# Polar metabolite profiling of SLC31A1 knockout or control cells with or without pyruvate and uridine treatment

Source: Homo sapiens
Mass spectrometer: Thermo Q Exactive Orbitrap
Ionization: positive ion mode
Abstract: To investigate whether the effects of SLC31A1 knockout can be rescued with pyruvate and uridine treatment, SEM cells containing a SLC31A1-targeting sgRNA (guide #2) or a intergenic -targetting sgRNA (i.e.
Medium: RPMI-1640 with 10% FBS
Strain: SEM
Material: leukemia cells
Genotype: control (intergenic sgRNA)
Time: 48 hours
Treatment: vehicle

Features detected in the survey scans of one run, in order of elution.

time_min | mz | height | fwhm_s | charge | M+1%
10.11 | 386.128 | 3.6e4 | 21 | - | -
10.14 | 248.076 | 3.5e5 | 18 | - | -
10.14 | 358.097 | 1.7e5 | 24 | - | -
10.14 | 269.099 | 1.0e5 | 252 | - | -
10.14 | 187.071 | 7.6e4 | 14 | - | -
10.14 | 381.101 | 5.7e4 | 11 | - | -
10.14 | 607.100 | 5.6e4 | 11 | - | -
10.16 | 444.133 | 2.3e5 | 51 | - | -
10.16 | 363.053 | 1.7e5 | 21 | - | -
10.16 | 204.050 | 1.6e5 | 12 | - | -
10.16 | 349.053 | 1.2e5 | 12 | - | -
10.16 | 206.066 | 1.0e5 | 30 | - | -
10.16 | 381.042 | 8.8e4 | 20 | - | -
10.16 | 137.046 | 8.4e4 | 11 | - | -
10.16 | 447.073 | 7.9e4 | 108 | - | -
10.16 | 209.003 | 7.6e4 | 24 | - | -
10.16 | 379.133 | 6.0e4 | 26 | - | -
10.16 | 417.064 | 4.6e4 | 14 | - | -
10.16 | 171.040 | 4.5e4 | 29 | - | -
10.16 | 212.165 | 3.2e4 | 12 | - | -
10.19 | 264.071 | 1.9e5 | 42 | - | -
10.19 | 262.103 | 1.0e5 | 24 | - | -
10.19 | 277.139 | 9.8e4 | 11 | - | -
10.19 | 250.056 | 6.6e4 | 23 | - | -
10.19 | 190.200 | 3.7e4 | 20 | - | -
10.19 | 89.071 | 3.6e4 | 15 | - | -
10.19 | 376.133 | 3.4e4 | 11 | - | -
10.21 | 246.061 | 1.4e5 | 48 | - | -
10.21 | 401.070 | 1.3e5 | 20 | - | -
10.21 | 332.060 | 1.1e5 | 51 | - | -
10.21 | 353.107 | 1.0e5 | 36 | - | -
10.21 | 418.096 | 7.3e4 | 26 | - | -
10.21 | 390.063 | 6.9e4 | 39 | - | -
10.21 | 146.165 | 5.0e4 | 42 | - | -
10.21 | 351.074 | 4.9e4 | 14 | - | -
10.21 | 422.140 | 4.4e4 | 6 | - | -
10.21 | 480.132 | 4.1e4 | 11 | - | -
10.24 | 529.082 | 5.9e4 | 24 | - | -
10.24 | 165.113 | 5.6e4 | 236 | - | -
10.24 | 252.993 | 4.1e4 | 9 | - | -
10.24 | 166.050 | 3.6e4 | 11 | - | -
10.26 | 221.077 | 2.0e5 | 12 | - | -
10.26 | 201.051 | 4.9e4 | 8 | - | -
10.26 | 416.139 | 4.8e4 | 26 | - | -
10.26 | 458.114 | 3.1e4 | 9 | - | -
10.29 | 391.086 | 3.5e5 | 36 | 1 | 21
10.29 | 314.108 | 2.4e5 | 42 | - | -
10.29 | 368.080 | 1.2e5 | 57 | - | -
10.29 | 335.096 | 1.0e5 | 39 | - | -
10.29 | 207.061 | 5.3e4 | 26 | - | -
10.29 | 105.110 | 4.1e4 | 14 | - | -
10.29 | 142.026 | 4.0e4 | 11 | - | -
10.29 | 211.024 | 3.7e4 | 11 | - | -
10.31 | 277.102 | 4.0e5 | 6 | - | -
10.31 | 217.082 | 7.4e4 | 35 | - | -
10.31 | 168.085 | 5.3e4 | 11 | - | -
10.31 | 331.065 | 5.1e4 | 59 | - | -
10.31 | 315.070 | 4.5e4 | 17 | - | -
10.31 | 475.093 | 4.1e4 | 6 | - | -
10.31 | 280.102 | 4.0e4 | 11 | - | -
10.31 | 158.045 | 4.0e4 | 39 | - | -
10.31 | 300.038 | 4.0e4 | 21 | - | -
10.31 | 234.097 | 3.7e4 | 6 | - | -
10.31 | 402.124 | 3.1e4 | 6 | - | -
10.34 | 172.024 | 9.3e4 | 21 | - | -
10.34 | 346.040 | 7.3e4 | 11 | - | -
10.34 | 482.113 | 7.1e4 | 24 | - | -
10.34 | 868.131 | 6.0e4 | 11 | - | -
10.34 | 430.119 | 3.6e4 | 9 | - | -
10.36 | 390.102 | 1.1e5 | 50 | - | -
10.36 | 248.087 | 7.7e4 | 18 | - | -
10.36 | 75.055 | 4.3e4 | 18 | - | -
10.36 | 394.095 | 4.2e4 | 6 | - | -
10.36 | 116.107 | 3.3e4 | 8 | - | -
10.39 | 263.124 | 4.2e5 | 14 | 1 | 11
10.39 | 335.073 | 4.1e5 | 11 | - | -
10.39 | 112.050 | 7.0e4 | 23 | - | -
10.39 | 137.071 | 5.6e4 | 172 | - | -
10.39 | 322.112 | 5.1e4 | 11 | - | -
10.39 | 507.101 | 4.9e4 | 21 | - | -
10.39 | 482.149 | 3.2e4 | 12 | - | -
10.42 | 277.102 | 4.3e5 | 6 | - | -
10.42 | 319.076 | 3.2e5 | 18 | - | -
10.42 | 296.097 | 3.0e5 | 78 | - | -
10.42 | 116.071 | 2.8e5 | 11 | - | -
10.42 | 203.103 | 1.9e5 | 12 | - | -
10.42 | 201.087 | 1.2e5 | 17 | - | -
10.42 | 229.082 | 8.4e4 | 69 | - | -
10.42 | 440.102 | 7.9e4 | 38 | - | -
10.42 | 243.026 | 6.9e4 | 17 | - | -
10.42 | 404.128 | 5.9e4 | 30 | - | -
10.42 | 203.066 | 5.3e4 | 11 | - | -
10.42 | 314.134 | 5.0e4 | 33 | - | -
10.42 | 340.122 | 4.8e4 | 12 | - | -
10.42 | 177.066 | 4.2e4 | 15 | - | -
10.44 | 369.052 | 3.3e5 | 15 | 1 | 16
10.44 | 266.087 | 3.2e5 | 69 | - | -
10.44 | 408.112 | 1.9e5 | 45 | - | -
10.44 | 442.118 | 1.6e5 | 72 | - | -
10.44 | 484.129 | 1.2e5 | 26 | - | -
10.44 | 385.086 | 7.7e4 | 14 | - | -
10.44 | 618.146 | 6.2e4 | 17 | - | -
10.44 | 403.097 | 4.8e4 | 23 | - | -
10.44 | 385.026 | 4.4e4 | 9 | - | -
10.44 | 154.098 | 4.1e4 | 29 | - | -
10.47 | 273.072 | 1.3e5 | 20 | - | -
10.47 | 317.047 | 1.1e5 | 21 | - | -
10.47 | 489.084 | 1.0e5 | 14 | - | -
10.47 | 285.071 | 9.9e4 | 30 | - | -
10.47 | 304.102 | 6.8e4 | 12 | - | -
10.47 | 290.145 | 5.4e4 | 6 | - | -
10.47 | 295.084 | 5.2e4 | 49 | - | -
10.47 | 474.098 | 5.0e4 | 15 | - | -
10.47 | 186.197 | 3.4e4 | 23 | - | -
10.47 | 584.144 | 3.2e4 | 9 | - | -
10.49 | 223.075 | 4.0e5 | 14 | - | -
10.49 | 345.042 | 1.8e5 | 14 | - | -
10.49 | 259.045 | 1.4e5 | 29 | - | -
10.49 | 424.107 | 1.2e5 | 82 | - | -
10.49 | 430.106 | 7.0e4 | 30 | - | -
10.49 | 523.129 | 6.9e4 | 50 | - | -
10.49 | 354.102 | 6.7e4 | 36 | - | -
10.49 | 540.156 | 5.6e4 | 18 | - | -
10.49 | 285.093 | 4.6e4 | 11 | - | -
10.52 | 364.097 | 4.2e5 | 38 | - | -
10.52 | 184.049 | 2.1e5 | 14 | - | -
10.52 | 370.133 | 1.6e5 | 17 | - | -
10.52 | 431.078 | 1.4e5 | 36 | - | -
10.52 | 415.084 | 1.0e5 | 17 | - | -
10.52 | 476.114 | 9.0e4 | 14 | - | -
10.52 | 363.032 | 7.6e4 | 14 | - | -
10.52 | 388.029 | 7.0e4 | 12 | - | -
10.52 | 209.077 | 6.6e4 | 51 | - | -
10.52 | 377.070 | 5.8e4 | 99 | - | -
10.52 | 387.102 | 5.3e4 | 24 | - | -
10.52 | 473.132 | 4.8e4 | 93 | - | -
10.52 | 314.087 | 4.4e4 | 15 | - | -
10.52 | 262.139 | 4.3e4 | 9 | - | -
10.52 | 453.085 | 4.3e4 | 17 | - | -
10.52 | 360.092 | 4.3e4 | 53 | - | -
10.52 | 399.103 | 4.1e4 | 21 | - | -
10.52 | 113.071 | 3.9e4 | 21 | - | -
10.52 | 427.126 | 3.7e4 | 11 | - | -
10.52 | 467.099 | 3.1e4 | 6 | - | -
10.54 | 348.055 | 3.9e5 | 15 | 1 | 18
10.54 | 347.058 | 3.6e5 | 17 | - | -
10.54 | 318.092 | 3.1e5 | 14 | - | -
10.54 | 227.055 | 2.5e5 | 15 | - | -
10.54 | 289.054 | 1.7e5 | 70 | - | -
10.54 | 348.091 | 6.8e4 | 68 | - | -
10.54 | 436.107 | 6.7e4 | 94 | - | -
10.54 | 359.059 | 3.9e4 | 9 | - | -
10.54 | 429.061 | 3.2e4 | 9 | - | -
10.57 | 304.065 | 3.9e5 | 21 | 1 | 12
10.57 | 261.071 | 3.3e5 | 14 | - | -
10.57 | 305.049 | 2.2e5 | 23 | - | -
10.57 | 174.040 | 1.9e5 | 38 | - | -
10.57 | 274.056 | 1.8e5 | 26 | - | -
10.57 | 263.076 | 1.7e5 | 76 | - | -
10.57 | 200.055 | 1.1e5 | 23 | - | -
10.57 | 389.069 | 9.1e4 | 68 | - | -
10.57 | 318.081 | 8.3e4 | 26 | - | -
10.57 | 171.005 | 8.3e4 | 11 | - | -
10.57 | 421.108 | 8.0e4 | 32 | - | -
10.57 | 287.039 | 7.6e4 | 27 | - | -
10.57 | 360.054 | 7.4e4 | 29 | - | -
10.57 | 323.060 | 5.2e4 | 18 | - | -
10.57 | 598.141 | 5.0e4 | 9 | - | -
10.57 | 421.095 | 4.6e4 | 33 | - | -
10.57 | 247.045 | 4.6e4 | 9 | - | -
10.57 | 320.097 | 4.4e4 | 20 | - | -
10.57 | 298.055 | 4.2e4 | 15 | - | -
10.57 | 422.091 | 3.5e4 | 24 | - | -
10.59 | 339.102 | 3.1e5 | 42 | - | -
10.59 | 301.052 | 1.2e5 | 17 | - | -
10.59 | 357.080 | 1.0e5 | 47 | - | -
10.59 | 396.112 | 9.9e4 | 86 | - | -
10.59 | 438.094 | 7.1e4 | 44 | - | -
10.59 | 228.050 | 6.8e4 | 26 | - | -
10.59 | 392.968 | 6.4e4 | 15 | - | -
10.59 | 211.024 | 5.4e4 | 17 | - | -
10.59 | 171.029 | 4.6e4 | 15 | - | -
10.59 | 343.064 | 4.5e4 | 35 | - | -
10.59 | 234.061 | 4.5e4 | 35 | - | -
10.59 | 147.055 | 3.3e4 | 15 | - | -
10.62 | 338.071 | 2.7e5 | 24 | - | -
10.62 | 276.071 | 2.7e5 | 39 | - | -
10.62 | 367.097 | 2.5e5 | 58 | 1 | 16
10.62 | 261.060 | 2.0e5 | 24 | - | -
10.62 | 426.123 | 2.0e5 | 64 | - | -
10.62 | 349.087 | 1.5e5 | 26 | - | -
10.62 | 167.034 | 1.5e5 | 20 | - | -
10.62 | 447.017 | 1.4e5 | 12 | - | -
10.62 | 252.993 | 1.4e5 | 47 | - | -
10.62 | 334.076 | 1.3e5 | 17 | - | -
10.62 | 213.039 | 1.2e5 | 20 | - | -
10.62 | 414.123 | 9.4e4 | 100 | - | -
10.62 | 452.102 | 9.2e4 | 69 | - | -
10.62 | 225.039 | 8.5e4 | 17 | - | -
10.62 | 378.102 | 8.1e4 | 71 | - | -
10.62 | 156.029 | 8.0e4 | 39 | - | -
10.62 | 286.055 | 7.1e4 | 36 | - | -
10.62 | 423.123 | 6.1e4 | 49 | - | -
10.62 | 200.040 | 5.8e4 | 27 | - | -
10.62 | 173.044 | 5.7e4 | 15 | - | -
10.62 | 486.125 | 5.5e4 | 21 | - | -
10.62 | 183.029 | 5.4e4 | 43 | - | -
10.62 | 388.086 | 5.3e4 | 82 | - | -
10.62 | 137.023 | 5.1e4 | 24 | - | -
10.62 | 168.011 | 4.8e4 | 15 | - | -
10.62 | 517.130 | 4.0e4 | 12 | - | -
10.62 | 466.130 | 3.9e4 | 46 | - | -
10.62 | 258.080 | 3.9e4 | 21 | - | -
10.62 | 176.092 | 3.8e4 | 18 | - | -
10.62 | 151.039 | 3.7e4 | 14 | - | -
10.62 | 462.977 | 3.7e4 | 6 | - | -
10.64 | 275.040 | 3.4e5 | 17 | 1 | 12
10.64 | 411.112 | 3.0e5 | 17 | - | -
10.64 | 350.070 | 2.7e5 | 56 | 1 | 14
10.64 | 219.050 | 2.7e5 | 12 | - | -
10.64 | 375.090 | 2.5e5 | 42 | - | -
10.64 | 363.091 | 2.1e5 | 62 | - | -
10.64 | 448.119 | 2.0e5 | 29 | - | -
10.64 | 433.094 | 2.0e5 | 41 | - | -
10.64 | 441.065 | 1.1e5 | 20 | - | -
10.64 | 265.055 | 1.1e5 | 14 | - | -
10.64 | 205.082 | 1.1e5 | 14 | - | -
10.64 | 306.081 | 1.1e5 | 38 | - | -
10.64 | 282.081 | 9.9e4 | 18 | - | -
10.64 | 245.065 | 9.1e4 | 69 | - | -
10.64 | 182.045 | 8.7e4 | 26 | - | -
10.64 | 458.022 | 8.1e4 | 9 | - | -
10.64 | 300.092 | 7.5e4 | 32 | - | -
10.64 | 185.044 | 7.3e4 | 21 | - | -
10.64 | 438.135 | 7.0e4 | 12 | - | -
10.64 | 449.103 | 6.9e4 | 75 | - | -
10.64 | 476.033 | 6.5e4 | 11 | - | -
10.64 | 139.039 | 6.4e4 | 33 | - | -
10.64 | 431.092 | 6.2e4 | 50 | - | -
10.64 | 327.070 | 5.9e4 | 53 | - | -
10.64 | 303.070 | 5.0e4 | 61 | - | -
10.64 | 323.079 | 4.8e4 | 11 | - | -
10.64 | 259.056 | 4.6e4 | 11 | - | -
10.64 | 243.061 | 4.5e4 | 11 | - | -
10.64 | 241.067 | 4.4e4 | 14 | - | -
10.64 | 170.045 | 4.0e4 | 9 | - | -
10.67 | 273.037 | 2.7e5 | 15 | - | -
10.67 | 258.061 | 1.7e5 | 29 | - | -
10.67 | 331.076 | 1.5e5 | 23 | - | -
10.67 | 277.055 | 1.4e5 | 27 | - | -
10.67 | 365.105 | 1.2e5 | 21 | - | -
10.67 | 373.074 | 1.1e5 | 61 | - | -
10.67 | 201.039 | 1.1e5 | 17 | - | -
10.67 | 389.080 | 8.0e4 | 15 | - | -
10.67 | 175.071 | 6.8e4 | 12 | - | -
10.67 | 496.110 | 4.5e4 | 9 | - | -
10.67 | 75.055 | 4.1e4 | 6 | - | -
10.67 | 426.067 | 3.8e4 | 17 | - | -
10.67 | 358.075 | 3.6e4 | 15 | - | -
10.69 | 335.058 | 4.0e5 | 12 | - | -
10.69 | 319.063 | 2.0e5 | 44 | - | -
10.69 | 313.066 | 1.7e5 | 17 | - | -
10.69 | 312.092 | 1.5e5 | 39 | - | -
10.69 | 246.985 | 8.7e4 | 26 | - | -
10.69 | 403.084 | 8.4e4 | 73 | - | -
10.69 | 313.029 | 5.2e4 | 6 | - | -
10.72 | 330.102 | 3.8e5 | 15 | - | -
10.72 | 295.065 | 2.6e5 | 14 | - | -
10.72 | 141.018 | 2.6e5 | 15 | - | -
10.72 | 128.034 | 2.0e5 | 20 | - | -
10.72 | 279.070 | 1.4e5 | 42 | - | -
10.72 | 345.080 | 8.8e4 | 35 | - | -
10.72 | 195.076 | 8.2e4 | 80 | - | -
10.72 | 387.033 | 5.1e4 | 23 | - | -
10.72 | 376.133 | 4.6e4 | 33 | - | -
10.72 | 465.145 | 4.2e4 | 27 | - | -
10.72 | 506.113 | 4.1e4 | 12 | - | -
10.72 | 172.116 | 3.7e4 | 47 | - | -
10.74 | 247.092 | 3.3e5 | 14 | - | -
10.74 | 589.042 | 2.4e5 | 14 | 1 | 17
10.74 | 258.110 | 2.4e5 | 21 | - | -
10.74 | 387.063 | 2.1e5 | 30 | - | -
10.74 | 213.087 | 1.5e5 | 65 | - | -
10.74 | 567.059 | 1.3e5 | 12 | - | -
10.74 | 231.050 | 9.0e4 | 24 | - | -
10.74 | 317.060 | 8.9e4 | 18 | - | -
10.74 | 746.095 | 7.2e4 | 14 | - | -
10.74 | 201.087 | 6.6e4 | 24 | - | -
10.74 | 428.073 | 6.2e4 | 15 | - | -
10.74 | 358.133 | 6.1e4 | 14 | - | -
10.74 | 398.071 | 4.8e4 | 12 | - | -
10.74 | 143.082 | 4.5e4 | 38 | - | -
10.74 | 175.090 | 4.1e4 | 29 | - | -
10.74 | 314.134 | 3.7e4 | 35 | - | -
10.77 | 155.034 | 1.0e5 | 21 | - | -
10.77 | 391.043 | 9.3e4 | 15 | - | -
10.77 | 737.991 | 8.2e4 | 12 | - | -
10.77 | 464.101 | 6.7e4 | 14 | - | -
10.77 | 180.050 | 5.6e4 | 9 | - | -
10.77 | 164.128 | 4.1e4 | 35 | - | -
10.77 | 404.059 | 3.5e4 | 12 | - | -
10.79 | 570.996 | 1.4e5 | 18 | - | -
10.79 | 383.117 | 7.9e4 | 38 | - | -
10.79 | 634.996 | 7.1e4 | 15 | - | -
10.79 | 399.103 | 5.2e4 | 12 | - | -
10.79 | 321.081 | 4.3e4 | 41 | - | -
10.82 | 381.082 | 1.6e5 | 23 | - | -
10.82 | 826.034 | 7.2e4 | 11 | - | -
10.82 | 274.972 | 4.9e4 | 8 | - | -
10.82 | 292.982 | 4.8e4 | 11 | - | -
10.82 | 427.126 | 4.3e4 | 17 | - | -
10.82 | 597.999 | 4.0e4 | 15 | - | -
10.82 | 322.095 | 3.2e4 | 14 | - | -
10.84 | 97.028 | 2.7e5 | 15 | - | -
10.84 | 809.006 | 1.9e5 | 11 | 1 | 22
10.84 | 97.027 | 1.4e5 | 15 | - | -
10.84 | 529.970 | 1.4e5 | 18 | 1 | 28
10.84 | 463.107 | 1.3e5 | 37 | - | -
10.84 | 830.989 | 8.5e4 | 11 | - | -
10.84 | 365.105 | 7.3e4 | 18 | - | -
10.84 | 442.964 | 6.0e4 | 20 | - | -
10.84 | 769.077 | 5.6e4 | 11 | - | -
10.84 | 448.972 | 5.6e4 | 21 | - | -
10.84 | 206.114 | 5.5e4 | 32 | - | -
10.84 | 286.076 | 4.4e4 | 17 | - | -
10.84 | 227.066 | 4.3e4 | 15 | - | -
10.84 | 113.035 | 4.2e4 | 9 | - | -
10.87 | 463.071 | 2.4e5 | 17 | 1 | 18
10.87 | 265.103 | 2.0e5 | 76 | - | -
10.87 | 335.071 | 1.8e5 | 15 | - | -
10.87 | 468.004 | 1.7e5 | 15 | 1 | 25
10.87 | 280.066 | 1.5e5 | 17 | - | -
10.87 | 164.055 | 1.3e5 | 14 | - | -
10.87 | 480.097 | 1.0e5 | 20 | - | -
10.87 | 464.974 | 4.2e4 | 14 | - | -
10.87 | 177.066 | 3.9e4 | 20 | - | -
10.90 | 144.138 | 8.9e4 | 486 | - | -
10.90 | 485.053 | 7.8e4 | 14 | - | -
10.90 | 407.128 | 7.8e4 | 18 | - | -
10.90 | 768.060 | 6.7e4 | 9 | - | -
10.90 | 338.003 | 5.0e4 | 9 | - | -
10.90 | 480.133 | 4.7e4 | 73 | - | -
10.90 | 241.154 | 3.9e4 | 28 | - | -
10.90 | 721.502 | 3.9e4 | 20 | - | -
10.90 | 444.378 | 3.7e4 | 34 | - | -
10.92 | 152.057 | 3.2e5 | 12 | - | -
10.92 | 199.033 | 2.1e5 | 12 | - | -
10.92 | 359.069 | 1.5e5 | 14 | - | -
10.92 | 159.040 | 1.3e5 | 11 | - | -
10.92 | 363.066 | 7.5e4 | 20 | - | -
10.92 | 292.066 | 7.1e4 | 43 | - | -
10.92 | 88.039 | 5.4e4 | 18 | - | -
10.92 | 337.019 | 4.8e4 | 12 | - | -
10.92 | 421.334 | 4.5e4 | 233 | - | -
10.92 | 538.084 | 3.7e4 | 6 | - | -
10.92 | 207.124 | 3.2e4 | 52 | - | -
10.95 | 386.046 | 1.1e5 | 15 | - | -
10.95 | 277.066 | 3.6e4 | 15 | - | -
10.95 | 208.154 | 3.5e4 | 12 | - | -
10.97 | 303.047 | 1.9e5 | 17 | - | -
10.97 | 247.056 | 1.7e5 | 12 | - | -
10.97 | 308.097 | 1.4e5 | 33 | - | -
10.97 | 319.112 | 8.4e4 | 15 | - | -
10.97 | 381.102 | 7.6e4 | 75 | - | -
10.97 | 334.087 | 5.4e4 | 18 | - | -
10.97 | 361.037 | 5.1e4 | 12 | - | -
10.97 | 362.082 | 4.6e4 | 12 | - | -
10.97 | 132.102 | 4.1e4 | 135 | - | -
11.00 | 475.068 | 2.0e5 | 18 | - | -
11.00 | 333.043 | 1.2e5 | 67 | - | -
11.00 | 375.113 | 1.0e5 | 12 | - | -
11.00 | 374.091 | 4.5e4 | 50 | - | -
11.00 | 538.140 | 4.2e4 | 26 | - | -
11.00 | 433.107 | 3.7e4 | 9 | - | -
11.00 | 261.037 | 3.5e4 | 11 | - | -
11.02 | 524.124 | 1.7e5 | 18 | 1 | 23
11.02 | 375.052 | 6.5e4 | 29 | - | -
11.02 | 498.145 | 6.2e4 | 32 | - | -
11.02 | 146.980 | 5.7e4 | 132 | - | -
11.02 | 503.101 | 5.4e4 | 44 | - | -
11.02 | 495.110 | 3.7e4 | 11 | - | -
11.02 | 345.042 | 3.5e4 | 8 | - | -
11.02 | 175.181 | 3.4e4 | 18 | - | -
11.05 | 229.045 | 1.2e5 | 24 | - | -
11.05 | 330.081 | 6.8e4 | 43 | - | -
11.05 | 417.064 | 5.4e4 | 140 | - | -
11.05 | 137.023 | 3.0e4 | 11 | - | -
11.07 | 243.050 | 2.5e5 | 14 | - | -
11.07 | 388.144 | 2.1e5 | 14 | - | -
11.07 | 381.041 | 1.8e5 | 14 | - | -
11.07 | 370.096 | 1.0e5 | 31 | - | -
11.07 | 435.075 | 1.0e5 | 37 | - | -
11.07 | 744.079 | 7.5e4 | 11 | - | -
11.07 | 287.087 | 6.9e4 | 15 | - | -
11.07 | 225.039 | 4.8e4 | 37 | - | -
11.07 | 425.083 | 4.4e4 | 8 | - | -
11.07 | 195.029 | 4.2e4 | 20 | - | -
11.07 | 181.097 | 3.1e4 | 12 | - | -
11.10 | 350.155 | 2.8e5 | 12 | 1 | 14
11.10 | 181.008 | 1.4e5 | 26 | - | -
